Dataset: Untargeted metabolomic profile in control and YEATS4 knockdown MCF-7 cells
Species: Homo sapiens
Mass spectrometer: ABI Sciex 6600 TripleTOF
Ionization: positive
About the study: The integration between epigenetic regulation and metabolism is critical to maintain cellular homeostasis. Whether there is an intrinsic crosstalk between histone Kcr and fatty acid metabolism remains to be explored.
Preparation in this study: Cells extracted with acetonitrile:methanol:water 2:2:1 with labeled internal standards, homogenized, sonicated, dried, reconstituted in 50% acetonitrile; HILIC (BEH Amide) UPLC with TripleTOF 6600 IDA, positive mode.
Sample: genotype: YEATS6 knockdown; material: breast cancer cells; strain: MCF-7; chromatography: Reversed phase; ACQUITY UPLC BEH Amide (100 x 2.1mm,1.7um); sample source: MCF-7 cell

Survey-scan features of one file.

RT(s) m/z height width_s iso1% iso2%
236 447.153 1.4e4 3 37 -
236 170.066 1.3e4 3 - -
236 227.087 1.2e4 3 - -
236 117.061 8.4e3 3 - -
236 650.188 7.6e3 3 - -
236 130.069 6.6e3 3 - -
236 651.250 5.7e3 3 - -
236 689.197 5.2e3 3 - -
236 430.121 5.2e3 4 - -
236 115.057 5.1e3 3 - -
236 119.722 4.7e3 4 - -
236 143.077 4.7e3 3 - -
236 776.262 4.5e3 4 32 -
236 595.205 4.3e3 3 - -
236 142.069 4.1e3 4 - -
236 634.219 3.9e3 3 - -
236 622.696 3.1e3 3 - -
236 218.101 2.8e3 8 - -
236 630.682 2.6e3 3 - -
236 815.281 2.6e3 3 - -
236 431.278 2.3e3 4 - -
236 695.216 2.0e3 3 - -
236 426.115 2.0e3 3 - -
236 219.084 1.9e3 6 - -
236 186.029 1.7e3 3 - -
236 262.084 1.7e3 6 - -
236 559.249 1.7e3 4 - -
236 604.191 1.6e3 3 - -
237 306.090 3.9e3 4 - -
237 427.116 2.6e3 4 - -
237 223.547 1.5e3 3 - -
237 597.263 1.4e3 3 - -
237 303.077 1.2e4 4 - -
237 465.328 6.5e3 3 - -
237 467.099 4.0e3 6 27 -
237 287.098 4.0e3 5 - -
237 294.076 2.6e3 7 - -
237 401.049 1.9e3 4 - -
237 435.201 1.8e3 4 - -
238 231.458 1.1e4 4 - -
238 286.047 8.8e3 8 - -
238 85.031 7.0e3 5 - -
238 195.069 5.8e3 4 - -
238 403.090 1.8e3 7 - -
239 330.134 8.6e3 3 - -
239 346.059 2.6e3 5 - -
239 270.069 1.6e3 8 - -
239 362.037 7.0e3 5 34 -
239 286.986 4.2e3 4 - -
239 279.170 4.2e3 48 - -
239 180.985 3.8e3 7 - -
239 320.023 2.9e3 4 - -
239 338.981 2.8e3 5 - -
239 395.129 2.5e3 3 - -
239 351.098 2.5e3 2 - -
239 325.060 2.0e3 6 - -
239 506.115 1.9e3 2 - -
240 414.968 3.1e3 4 - -
240 520.031 1.6e3 4 - -
240 124.028 9.4e3 4 - -
240 136.066 7.0e3 4 - -
240 104.110 6.2e3 8 - -
240 252.181 4.7e3 6 - -
240 240.997 3.8e3 6 - -
240 214.962 3.6e3 4 - -
240 89.037 2.5e3 4 - -
240 209.100 1.8e3 4 - -
240 145.080 1.5e3 3 - -
241 268.114 7.9e3 11 16 -
241 126.026 2.0e3 6 - -
242 238.102 2.4e3 5 - -
242 276.060 2.4e3 3 - -
242 504.190 7.8e3 5 - -
242 175.125 5.1e3 6 - -
242 374.153 4.6e3 4 - -
242 318.148 3.8e3 4 37 -
242 137.050 3.4e3 10 - -
242 337.122 2.9e3 6 - -
242 283.138 2.7e3 5 - -
242 244.611 2.6e3 4 - -
242 286.178 2.0e3 4 - -
242 229.094 1.9e3 7 - -
242 353.205 1.9e3 4 - -
242 110.075 1.9e3 4 - -
242 466.240 1.7e3 5 - -
242 402.672 1.6e3 6 69 -
242 310.161 1.6e3 4 42 -
243 319.166 1.4e4 4 - -
243 361.179 1.2e4 4 15 -
243 260.063 1.2e4 5 12 -
243 304.174 1.1e4 4 - -
243 204.093 1.1e4 3 - -
243 432.256 9.0e3 3 25 -
243 416.277 7.7e3 3 40 19
243 320.129 7.2e3 5 29 -
243 345.201 6.9e3 4 27 17
243 301.657 5.4e3 3 - -
243 186.083 5.0e3 4 - -
243 293.166 4.9e3 4 40 -
243 385.680 4.5e3 3 - -
243 410.071 4.5e3 4 - -
243 302.664 3.6e3 4 - -
243 130.102 3.4e3 6 - -
243 585.327 3.3e3 3 - -
243 377.691 3.0e3 4 44 -
243 426.046 2.6e3 4 - -
243 348.067 2.6e3 5 - -
243 473.221 2.6e3 4 - -
243 359.201 2.6e3 3 - -
243 454.227 2.5e3 5 40 -
243 70.067 2.3e3 11 - -
243 461.680 2.1e3 3 - -
243 470.702 2.0e3 4 - -
243 623.288 1.9e3 4 - -
243 366.708 1.9e3 3 - -
243 514.249 1.9e3 4 - -
243 543.200 1.8e3 4 - -
243 450.264 1.7e3 4 - -
243 601.304 1.7e3 3 - -
243 394.683 1.6e3 3 - -
243 530.228 1.6e3 4 - -
243 479.208 1.6e3 4 38 -
243 203.145 1.6e3 3 - -
243 338.159 1.6e3 8 - -
243 287.176 1.4e3 4 - -
243 387.186 1.4e3 6 - -
244 605.171 1.4e4 3 25 12
244 174.044 1.2e4 4 - -
244 453.158 5.9e3 4 - -
244 527.192 5.1e3 3 - -
244 343.160 4.3e3 3 19 -
244 377.157 3.9e3 4 - -
244 138.059 3.5e3 4 - -
244 228.099 2.8e3 6 - -
244 383.149 2.4e3 5 33 17
244 168.071 2.3e3 4 - -
244 237.114 2.2e3 4 - -
244 567.213 2.2e3 4 - -
244 770.357 2.1e3 4 39 -
244 161.058 2.0e3 3 - -
244 488.213 2.0e3 4 43 -
244 321.639 1.4e3 4 - -
244 465.186 1.4e3 3 - -
245 382.082 6.3e3 4 - -
245 252.598 3.8e3 15 - -
245 423.176 2.3e3 4 - -
245 215.102 2.3e3 7 - -
245 357.123 3.2e3 19 - -
245 297.166 1.5e3 3 - -
247 159.001 4.1e3 5 - -
248 139.102 2.4e3 7 - -
248 631.402 1.6e3 3 - -
248 286.986 1.4e3 7 - -
248 159.119 1.2e4 3 - -
249 219.141 5.5e3 5 - -
249 245.068 2.3e3 8 - -
249 104.060 2.2e3 3 - -
250 246.105 2.3e3 4 - -
250 275.120 1.9e3 3 - -
251 204.041 6.3e3 7 - -
251 229.162 4.7e3 8 - -
251 495.258 2.0e3 3 - -
251 117.051 1.8e3 3 - -
251 303.076 1.5e3 7 - -
251 240.996 4.6e3 9 18 -
251 286.045 3.7e3 5 - -
251 214.961 3.3e3 7 - -
251 317.114 2.8e3 4 - -
251 362.036 2.7e3 7 16 -
251 238.173 2.3e3 3 - -
251 338.981 2.2e3 8 - -
251 414.970 1.8e3 9 - -
254 207.214 7.5e3 3 - -
254 504.190 7.0e3 5 31 -
254 270.213 5.7e3 3 - -
254 585.326 3.3e3 3 36 -
254 341.149 1.7e3 7 - -
254 378.689 1.6e3 4 69 -
254 657.274 1.4e3 6 - -
254 337.627 1.4e3 2 - -
254 619.310 1.4e3 4 - -
254 69.072 1.5e4 4 - -
254 170.055 1.4e4 8 - -
254 214.100 1.2e4 8 19 14
254 361.179 1.0e4 3 20 -
254 399.127 9.4e3 9 - -
254 320.130 8.1e3 4 33 -
254 416.276 8.1e3 3 32 18
254 285.176 7.7e3 4 23 -
254 432.255 7.4e3 5 29 8
254 342.183 7.3e3 3 18 -
254 345.200 5.4e3 3 33 18
254 385.679 4.8e3 3 - -
254 293.166 4.4e3 3 - -
254 103.798 4.2e3 7 - -
254 377.689 3.6e3 4 38 -
254 60.082 3.4e3 9 - -
254 454.226 3.2e3 4 38 19
254 462.218 3.1e3 3 52 -
254 305.147 3.0e3 5 - -
254 514.248 2.9e3 4 - -
254 383.151 2.7e3 10 - -
254 623.287 2.6e3 4 30 -
254 318.148 2.5e3 6 42 -
254 244.614 2.2e3 4 - -
254 451.229 2.1e3 3 - -
254 479.209 1.9e3 4 59 -
254 359.201 1.9e3 7 35 -
254 402.673 1.8e3 5 - -
254 601.302 1.8e3 3 - -
254 466.244 1.8e3 3 - -
255 323.137 9.7e3 5 - -
255 247.212 4.0e3 4 - -
255 195.105 2.4e3 8 - -
255 530.228 1.7e3 5 - -
255 699.274 1.4e3 8 - -
255 287.139 2.9e3 3 - -
255 235.174 2.8e3 3 - -
255 542.246 2.2e3 4 - -
255 244.610 2.2e3 8 - -
256 184.103 9.1e3 3 - -
256 389.175 7.5e3 3 16 -
256 477.194 7.1e3 3 19 -
256 257.156 6.4e3 3 - -
256 558.223 5.9e3 3 - -
256 216.060 4.7e3 3 - -
256 497.243 3.6e3 4 43 -
256 364.138 2.9e3 4 - -
256 90.057 2.9e3 3 - -
256 411.157 2.4e3 3 - -
256 234.071 2.4e3 8 - -
256 592.208 2.0e3 4 34 -
256 276.086 1.9e3 3 - -
256 340.080 1.6e3 3 - -
257 383.146 1.9e3 8 39 -
257 400.131 1.5e3 9 - -
257 248.088 3.6e3 20 - -
257 148.118 3.5e3 9 - -
257 189.140 2.2e3 3 - -
257 470.069 1.5e3 4 - -
258 252.061 9.3e3 31 - -
258 180.985 3.4e3 3 - -
258 357.119 2.8e3 4 - -
258 557.126 1.6e3 7 - -
258 369.128 1.6e3 8 - -
258 242.994 1.4e3 18 - -
259 362.036 2.6e3 17 - -
259 239.112 2.1e3 7 - -
259 111.007 1.6e3 19 - -
259 328.051 1.5e4 6 12 -
259 99.981 2.6e3 17 - -
259 433.115 2.6e3 6 - -
259 236.084 2.5e3 6 - -
259 287.102 2.2e3 3 - -
259 486.049 1.9e3 4 - -
259 216.097 1.5e3 11 - -
260 316.118 1.4e4 3 16 -
260 315.187 7.3e3 4 - -
260 181.053 6.5e3 3 - -
260 298.003 1.8e3 18 - -
261 85.030 1.5e4 4 - -
261 240.132 1.1e4 3 12 -
261 144.106 8.7e3 5 - -
261 217.486 8.4e3 3 - -
261 488.161 4.5e3 5 - -
261 300.142 3.8e3 4 - -
261 405.153 3.4e3 5 - -
261 522.147 2.8e3 6 - -
261 325.116 2.5e3 4 - -
261 98.074 2.0e3 3 - -
261 143.059 2.0e3 16 - -
261 197.028 1.7e3 4 - -
261 346.009 9.4e3 5 - -
261 417.085 7.3e3 5 - -
261 506.118 5.4e3 4 - -
261 244.583 2.9e3 8 - -
261 371.330 2.8e3 17 39 -
261 490.154 1.5e3 4 - -
262 229.040 1.2e4 4 - -
262 232.057 9.2e3 4 - -
262 353.097 8.4e3 5 36 -
262 524.074 7.9e3 3 - -
262 102.057 7.0e3 4 - -
262 270.020 6.6e3 5 16 -
262 321.093 5.2e3 4 - -
262 435.045 4.5e3 3 22 -
262 540.104 3.8e3 3 34 -
262 201.168 3.7e3 4 - -
262 468.174 3.0e3 3 - -
262 206.022 2.9e3 4 - -
262 234.055 2.9e3 3 - -
262 356.044 2.8e3 3 - -
262 419.063 2.7e3 4 40 -
262 190.008 2.3e3 4 - -
262 401.107 2.2e3 7 - -
262 302.549 1.9e3 2 - -
262 677.160 1.8e3 3 - -
262 842.182 1.4e3 3 - -
263 303.134 5.1e3 4 - -
263 341.095 4.9e3 5 - -
263 359.051 4.6e3 4 32 -
263 253.562 4.1e3 4 - -
263 330.030 3.7e3 4 - -
263 303.996 2.3e3 7 - -
263 202.052 2.2e3 16 - -
263 254.041 2.1e3 4 - -
263 355.079 1.7e3 4 - -
263 157.022 6.1e3 20 - -
263 148.047 4.8e3 4 - -
264 124.028 1.2e4 20 17 -
264 244.089 6.1e3 4 - -
264 83.000 4.5e3 21 - -
264 231.082 3.8e3 12 - -
264 260.062 2.9e3 3 - -
264 141.044 2.3e3 17 - -
264 236.082 2.0e3 13 - -
264 261.576 1.5e3 6 - -
264 215.101 1.5e3 6 - -
264 282.131 3.4e3 7 21 -
264 241.998 1.7e3 17 - -
265 71.954 1.4e4 20 - -
265 189.130 4.1e3 3 13 -
265 274.988 1.7e3 8 - -
266 87.102 4.8e3 12 - -
266 312.073 3.9e3 12 - -
266 122.085 3.0e3 5 - -
267 330.073 1.1e4 3 15 -
267 240.996 9.6e3 17 - -
268 146.086 4.6e3 3 - -
268 180.984 3.2e3 12 - -
268 246.143 2.7e3 4 - -
268 410.058 2.3e3 11 18 -
268 486.046 1.9e3 11 23 -
268 398.992 1.8e3 16 - -
268 274.985 1.7e3 13 - -
268 357.121 1.6e3 11 - -
268 433.111 1.6e3 10 - -
268 414.970 4.6e3 12 11 7
268 412.187 4.2e3 3 25 -
268 286.040 3.7e3 12 - -
268 162.081 2.0e3 4 - -
269 159.002 7.6e3 10 - -
269 338.981 4.0e3 12 11 -
269 139.054 3.5e3 3 - -
270 180.083 5.5e3 4 9 -
270 138.070 4.6e3 3 - -
270 260.170 3.0e3 5 17 -
271 214.961 5.9e3 12 - -
271 268.114 2.0e3 15 - -
271 228.078 1.8e3 5 - -
271 260.967 1.7e3 19 - -
271 242.158 1.6e3 4 - -
271 215.147 1.0e4 4 - -
271 198.983 1.9e3 12 - -
273 713.366 4.5e3 3 - -
273 136.066 4.4e3 13 - -
273 547.309 2.4e3 5 28 -
273 155.086 1.9e3 5 - -
274 123.059 5.9e3 4 - -
274 141.070 5.3e3 3 - -
274 183.050 2.9e3 3 - -
274 536.293 2.7e3 5 29 -
274 300.202 1.4e3 5 - -
274 81.047 1.4e3 5 - -
275 321.971 3.1e3 4 - -
275 576.983 2.9e3 5 - -
275 286.188 2.5e3 4 - -
275 451.964 2.3e3 4 - -
275 310.977 1.7e3 5 - -
275 523.069 1.4e4 4 14 19
275 205.003 1.1e4 4 - -
275 789.074 8.1e3 3 31 34
275 273.016 5.6e3 4 - -
275 222.018 2.5e3 4 - -
275 772.101 1.7e3 4 - -
275 594.560 1.5e3 3 - -
276 582.571 1.3e4 3 41 -
276 398.047 1.1e4 3 - -
276 270.019 1.0e4 3 - -
276 1018.195 1.0e4 3 - -
276 1143.214 9.8e3 3 - -
276 457.550 9.4e3 3 34 -
276 387.051 8.6e3 3 - -
276 539.037 7.1e3 4 - -
276 395.543 6.9e3 3 - -
276 664.056 6.8e3 3 31 -
276 520.059 6.6e3 3 48 -
276 645.081 6.3e3 3 59 -
276 707.589 5.9e3 3 - -
276 914.095 5.5e3 3 42 41
276 332.530 5.2e3 3 - -
276 770.101 4.9e3 3 - -
276 189.024 4.5e3 4 19 20
276 388.051 4.0e3 3 - -
276 257.124 3.9e3 3 - -
276 1023.150 3.5e3 3 - -
276 507.166 3.4e3 3 - -
276 593.560 3.2e3 3 39 -
276 648.084 2.9e3 3 39 39
276 656.071 2.7e3 3 - -
